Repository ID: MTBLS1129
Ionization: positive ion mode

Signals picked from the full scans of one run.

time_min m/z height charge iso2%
2.37 510.220 9.9e3 1 -
2.37 588.553 9.3e3 - -
2.37 471.047 8.0e3 - -
2.37 548.165 7.1e3 1 -
2.37 588.304 7.0e3 2 -
2.37 470.847 6.4e3 - -
2.37 471.247 5.8e3 - -
2.37 532.197 5.0e3 - -
2.37 366.685 4.2e3 2 -
2.37 471.452 3.1e3 - -
2.37 566.889 3.0e3 - -
2.37 567.089 2.4e3 - -
2.37 588.559 8.4e3 2 -
2.38 430.243 1.2e4 3 -
2.38 346.194 5.4e3 2 -
2.38 375.158 4.9e3 3 -
2.38 352.203 4.6e3 2 -
2.38 628.314 4.4e3 - -
2.38 644.859 3.9e3 2 -
2.38 282.907 3.6e3 - -
2.38 562.234 3.6e3 2 -
2.38 753.770 3.5e3 - -
2.38 628.146 3.3e3 3 -
2.38 565.239 2.8e3 - -
2.38 221.169 2.8e3 - -
2.38 753.574 2.6e3 - -
2.38 297.170 2.6e3 - -
2.38 239.966 8.9e3 - -
2.38 70.013 6.0e3 - -
2.38 441.331 4.0e3 - -
2.38 322.147 3.0e3 - -
2.38 538.557 2.8e3 - -
2.38 753.972 2.7e3 - -
2.39 114.092 4.4e3 - -
2.39 472.910 3.9e3 - -
2.39 758.307 2.9e3 1 -
2.39 202.014 7.0e3 - -
2.39 435.483 4.9e3 - -
2.39 605.287 4.0e3 2 -
2.39 271.916 3.8e3 - -
2.39 417.874 3.1e3 3 -
2.39 579.975 3.1e3 3 -
2.39 435.734 2.5e3 - -
2.40 450.743 7.8e3 2 -
2.40 548.630 7.2e3 3 -
2.40 218.151 6.5e3 1 -
2.40 438.253 4.4e3 2 -
2.40 378.874 4.1e3 3 -
2.40 371.628 4.1e3 - -
2.40 704.297 3.9e3 - -
2.40 258.130 3.4e3 - -
2.40 292.506 3.1e3 3 -
2.40 130.017 2.9e3 - -
2.40 351.728 2.7e3 - -
2.40 257.975 1.1e4 - -
2.40 326.177 4.2e3 - -
2.40 406.883 3.7e3 3 -
2.41 118.122 6.9e3 - -
2.41 504.988 5.6e3 2 -
2.41 346.222 3.3e3 - -
2.41 672.977 2.4e3 3 -
2.42 488.728 1.0e4 2 -
2.42 272.933 8.3e3 - -
2.42 505.239 6.4e3 - -
2.42 664.307 5.0e3 - -
2.42 351.630 5.0e3 2 -
2.42 532.230 4.5e3 2 -
2.42 361.198 3.2e3 - -
2.42 543.775 2.9e3 - -
2.42 361.448 2.5e3 - -
2.42 281.058 8.3e3 - -
2.42 453.724 7.2e3 2 -
2.42 479.280 4.6e3 2 -
2.42 355.156 4.2e3 3 -
2.42 470.492 3.9e3 - -
2.42 437.572 3.0e3 3 -
2.43 442.558 8.9e3 3 -
2.43 350.210 3.8e3 2 -
2.43 470.242 3.4e3 2 -
2.43 435.228 3.1e3 - -
2.43 619.306 2.7e3 - -
2.43 285.691 1.2e4 2 -
2.43 442.719 1.1e4 2 -
2.43 283.502 9.2e3 - -
2.43 239.969 9.1e3 - -
2.43 295.482 6.6e3 3 -
2.43 443.220 6.6e3 - -
2.43 341.205 6.0e3 2 -
2.43 696.347 5.6e3 2 -
2.43 473.318 5.1e3 - -
2.43 298.043 4.0e3 - -
2.43 477.218 3.6e3 3 -
2.43 434.731 3.2e3 - -
2.43 461.693 2.4e3 - -
2.44 511.257 6.3e3 3 -
2.44 713.369 4.3e3 2 -
2.44 562.761 2.8e3 2 -
2.44 508.299 5.1e3 2 -
2.44 388.552 3.9e3 3 -
2.44 488.563 3.4e3 3 -
2.44 572.291 2.4e3 3 -
2.45 339.201 1.0e4 3 -
2.45 155.154 8.1e3 - -
2.45 586.288 4.1e3 2 -
2.45 393.885 4.1e3 - -
2.45 646.348 3.6e3 - -
2.45 466.271 3.5e3 3 -
2.45 391.196 2.8e3 3 -
2.46 626.790 1.2e4 2 -
2.46 648.770 5.8e3 2 -
2.46 430.846 5.2e3 3 -
2.46 452.234 4.1e3 2 -
2.46 526.932 3.0e3 3 -
2.46 403.889 2.9e3 3 -
2.46 645.760 2.8e3 - -
2.46 411.567 2.7e3 3 -
2.46 471.198 1.4e4 3 -
2.46 355.931 5.8e3 2 -
2.46 706.290 5.5e3 2 -
2.46 452.545 4.9e3 - -
2.46 719.910 4.3e3 2 -
2.46 492.925 4.3e3 3 -
2.46 360.710 3.9e3 - -
2.46 452.228 3.9e3 - -
2.46 459.550 3.7e3 - -
2.46 637.782 3.7e3 - -
2.46 483.847 3.6e3 - -
2.46 401.892 3.6e3 3 -
2.46 698.305 3.2e3 - -
2.46 659.762 2.9e3 2 -
2.46 725.261 2.8e3 2 -
2.46 455.998 2.5e3 - -
2.46 263.928 2.4e3 - -
2.47 356.180 4.8e3 - -
2.47 554.548 2.9e3 2 -
2.47 403.225 2.7e3 3 -
2.47 480.739 2.6e3 - -
2.47 249.918 2.4e3 - -
2.48 239.966 9.8e3 - -
2.48 474.236 8.9e3 3 -
2.48 506.517 6.9e3 2 -
2.48 506.267 6.6e3 2 -
2.48 302.191 3.5e3 2 -
2.48 491.623 2.9e3 3 -
2.48 687.873 1.1e4 - -
2.48 461.251 7.5e3 3 -
2.48 355.928 6.4e3 2 -
2.48 353.678 5.1e3 - -
2.48 353.929 3.8e3 - -
2.48 691.370 3.6e3 2 -
2.48 405.416 3.0e3 - -
2.48 674.685 2.7e3 3 -
2.48 242.002 2.7e3 - -
2.48 395.734 2.6e3 - -
2.48 484.218 2.5e3 - -
2.48 405.220 2.4e3 - -
2.49 301.119 9.3e3 - -
2.49 145.001 3.2e3 - -
2.49 364.211 2.8e3 - -
2.49 256.954 2.7e3 - -
2.49 382.857 5.6e3 3 -
2.49 573.780 4.8e3 2 -
2.49 477.562 2.7e3 3 -
2.50 384.772 8.4e3 2 -
2.50 271.920 3.9e3 - -
2.50 230.889 3.0e3 - -
2.50 565.798 2.5e3 2 -
2.50 460.276 6.7e3 - -
2.50 327.523 6.6e3 3 -
2.50 760.882 5.9e3 2 -
2.50 520.243 5.9e3 3 -
2.50 335.208 4.3e3 - -
2.50 236.073 4.0e3 - -
2.50 282.907 3.7e3 - -
2.50 448.218 3.3e3 - -
2.50 509.752 3.2e3 2 -
2.50 417.741 2.8e3 2 -
2.50 256.951 2.7e3 - -
2.50 354.178 2.6e3 - -
2.50 340.172 2.4e3 - -
2.51 398.686 8.8e3 2 -
2.51 499.297 3.1e3 - -
2.51 375.205 3.0e3 - -
2.51 390.696 2.9e3 - -
2.51 779.849 2.4e3 2 -
2.51 401.227 7.7e3 2 -
2.51 468.758 5.3e3 - -
2.51 423.739 4.5e3 - -
2.51 334.852 3.7e3 - -
2.51 457.891 3.3e3 3 -
2.51 417.231 3.1e3 - -
2.51 375.405 2.8e3 - -
2.51 469.253 2.7e3 - -
2.52 198.941 1.5e4 - -
2.52 88.023 8.3e3 - -
2.52 151.035 8.2e3 - -
2.52 605.803 7.6e3 - -
2.52 280.098 6.7e3 - -
2.52 101.950 5.8e3 - -
2.52 100.112 5.6e3 - -
